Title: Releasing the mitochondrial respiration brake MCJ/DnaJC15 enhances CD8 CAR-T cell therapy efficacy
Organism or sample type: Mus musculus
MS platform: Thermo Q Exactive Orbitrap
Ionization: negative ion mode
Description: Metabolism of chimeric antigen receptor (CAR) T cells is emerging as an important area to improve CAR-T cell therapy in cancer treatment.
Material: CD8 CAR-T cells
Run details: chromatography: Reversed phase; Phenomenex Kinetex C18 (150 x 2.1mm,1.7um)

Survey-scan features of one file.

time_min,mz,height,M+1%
0.67,104.954,5.5e6,-
0.67,89.024,4.7e6,3
0.67,296.890,4.4e6,-
0.67,180.973,3.3e6,-
0.67,298.887,3.2e6,-
0.67,228.903,2.6e6,-
0.67,364.878,2.4e6,-
0.67,432.865,1.9e6,-
0.67,500.853,1.9e6,-
0.67,170.944,1.5e6,-
0.67,366.875,1.5e6,-
0.67,71.014,1.4e6,-
0.67,119.035,1.3e6,-
0.67,434.862,1.2e6,-
0.67,431.025,1.1e6,-
0.67,363.037,1.1e6,-
0.67,161.046,1.1e6,-
0.67,446.881,1.0e6,-
0.67,310.906,1.0e6,-
0.67,492.821,9.5e5,-
0.67,378.893,9.3e5,-
0.67,490.824,9.1e5,-
0.67,560.808,7.5e5,-
0.67,448.878,7.3e5,-
0.67,488.984,6.9e5,-
0.67,558.811,6.9e5,-
0.67,213.049,6.6e5,-
0.67,312.903,6.2e5,-
0.67,238.932,6.6e6,4
0.67,252.947,1.4e6,-
0.67,568.840,1.3e6,-
0.67,502.850,1.0e6,-
0.67,514.868,9.6e5,-
0.67,570.837,7.2e5,-
0.67,567.000,6.5e5,-
0.67,650.843,6.5e5,-
0.67,636.828,6.2e5,-
0.67,516.865,6.2e5,-
0.67,140.986,6.2e5,-
0.68,306.919,7.4e6,5
0.68,374.907,4.9e6,5
0.68,320.935,2.6e6,8
0.68,388.922,2.5e6,8
0.68,373.066,2.3e6,13
0.68,582.856,1.1e6,-
0.68,499.013,8.7e5,-
0.68,112.986,5.3e7,3
0.68,442.894,4.6e6,6
0.68,524.897,2.6e6,10
0.68,441.054,2.0e6,11
0.68,509.041,1.3e6,17
0.68,660.872,1.2e6,14
0.69,102.957,1.2e7,-
0.69,510.881,3.5e6,8
0.69,456.910,2.5e6,8
0.69,592.885,2.0e6,13
0.69,646.856,1.1e6,10
0.69,577.029,8.6e5,-
0.69,538.913,8.3e5,-
0.69,728.860,8.2e5,18
0.69,606.900,8.0e5,-
0.69,276.992,7.9e5,-
0.69,578.869,2.3e6,10
0.69,344.979,1.4e6,10
0.69,322.932,9.1e5,-
0.69,458.868,7.4e5,-
0.69,526.855,7.2e5,-
0.69,540.871,6.3e5,-
0.70,112.986,5.5e7,-
0.70,248.960,2.2e7,5
0.70,316.948,1.9e7,6
0.70,384.935,1.2e7,7
0.70,452.923,1.0e7,8
0.70,330.964,8.8e6,7
0.70,466.938,7.8e6,9
0.70,398.951,7.8e6,9
0.70,180.973,7.7e6,4
0.70,262.976,6.4e6,6
0.70,127.001,6.2e6,5
0.70,534.926,6.1e6,11
0.70,588.898,4.3e6,11
0.70,480.954,2.3e6,10
0.70,412.967,1.8e6,12
0.70,616.929,1.7e6,14
0.70,482.912,1.3e6,9
0.70,520.910,6.8e6,8
0.70,602.913,4.3e6,12
0.70,548.942,2.1e6,12
0.70,194.989,1.5e6,-
0.70,618.887,1.1e6,10
0.70,738.888,9.1e5,19
0.70,414.925,7.7e5,-
0.70,684.916,7.3e5,-
0.71,468.897,1.8e6,10
0.71,536.884,1.7e6,12
0.71,670.901,1.7e6,14
0.71,656.885,1.6e6,-
0.71,400.909,1.5e6,-
0.71,604.872,1.3e6,10
0.71,550.900,1.3e6,13
0.71,724.873,7.5e5,-
0.71,332.922,1.1e6,9
0.71,246.945,7.1e5,-
0.71,314.932,7.1e5,-
0.71,264.934,6.4e5,-
0.72,112.986,4.6e7,-
0.72,173.104,1.1e6,9
0.72,88.988,2.1e6,-
0.72,241.092,6.4e5,-
0.73,310.931,1.0e6,-
0.73,378.918,8.2e5,-
0.74,174.956,2.1e7,3
0.74,188.972,6.3e6,4
0.74,158.979,3.7e6,11
0.74,242.943,2.6e6,-
0.74,304.914,1.7e6,-
0.74,172.994,1.4e6,13
0.74,146.961,1.4e6,-
0.74,256.959,1.1e6,-
0.74,318.930,1.0e6,-
0.74,288.936,1.0e6,-
0.74,226.966,8.2e5,-
0.74,230.956,6.4e5,-
0.74,152.979,7.9e6,2
0.74,228.960,4.0e6,-
0.74,190.928,1.4e6,-
0.74,146.939,1.0e6,-
0.74,132.868,9.3e5,-
0.74,166.995,8.2e5,-
0.74,200.965,6.6e5,-
0.75,179.981,4.7e6,-
0.75,252.946,3.0e6,4
0.75,278.949,1.3e6,-
0.75,148.984,1.3e6,-
0.75,184.963,9.5e5,-
0.75,176.979,8.9e5,-
0.75,266.962,8.6e5,-
0.75,193.993,8.4e5,-
0.75,320.960,7.4e5,-
0.75,224.951,7.3e5,-
0.75,306.944,2.7e6,7
0.75,340.920,2.1e6,-
0.75,354.936,1.1e6,-
0.75,212.958,7.1e5,-
0.75,312.925,9.9e5,-
0.75,400.899,8.2e5,-
0.75,154.972,6.5e5,-
0.76,432.916,2.1e6,10
0.76,428.894,1.2e6,-
0.76,196.983,9.2e5,-
0.76,510.906,6.9e5,-
0.76,210.962,3.2e7,2
0.76,182.967,1.3e7,-
0.76,164.999,9.6e6,5
0.76,270.941,8.9e6,3
0.76,298.936,8.4e6,3
0.76,238.957,5.6e6,4
0.76,202.079,3.0e6,-
0.76,122.988,2.9e6,-
0.76,252.973,2.4e6,4
0.76,145.963,1.6e6,-
0.76,220.988,1.6e6,6
0.76,478.921,1.2e6,13
0.76,260.957,1.1e6,-
0.76,288.952,9.5e5,-
0.76,162.983,7.6e5,-
0.76,414.905,7.3e5,-
0.77,178.978,1.6e8,4
0.77,150.983,1.3e8,2
0.77,192.993,1.8e7,4
0.77,206.973,5.9e6,5
0.77,134.988,4.6e6,-
0.77,506.916,2.9e6,7
0.77,326.931,2.5e6,-
0.77,228.960,2.4e6,-
0.77,312.952,1.8e6,-
0.77,520.932,1.1e6,9
0.77,340.947,1.0e6,-
0.77,538.900,1.0e6,-
0.77,316.947,7.7e5,-
0.77,106.993,1.2e7,1
0.77,224.978,4.7e6,3
0.77,242.946,2.7e6,-
0.77,460.911,2.5e6,9
0.77,474.926,9.3e5,-
0.78,182.967,1.4e7,-
0.78,556.911,3.4e6,-
0.78,168.949,1.5e6,-
0.78,284.957,1.2e6,-
0.78,570.927,1.2e6,-
0.78,386.910,6.4e5,-
0.78,145.963,1.4e6,-
0.79,149.004,1.7e6,-
0.79,204.993,8.6e5,-
0.79,275.989,7.2e5,-
0.79,314.968,6.4e5,-
0.79,89.024,2.7e7,0
0.79,176.999,1.4e7,4
0.79,218.970,9.3e6,-
0.79,68.996,6.6e6,1
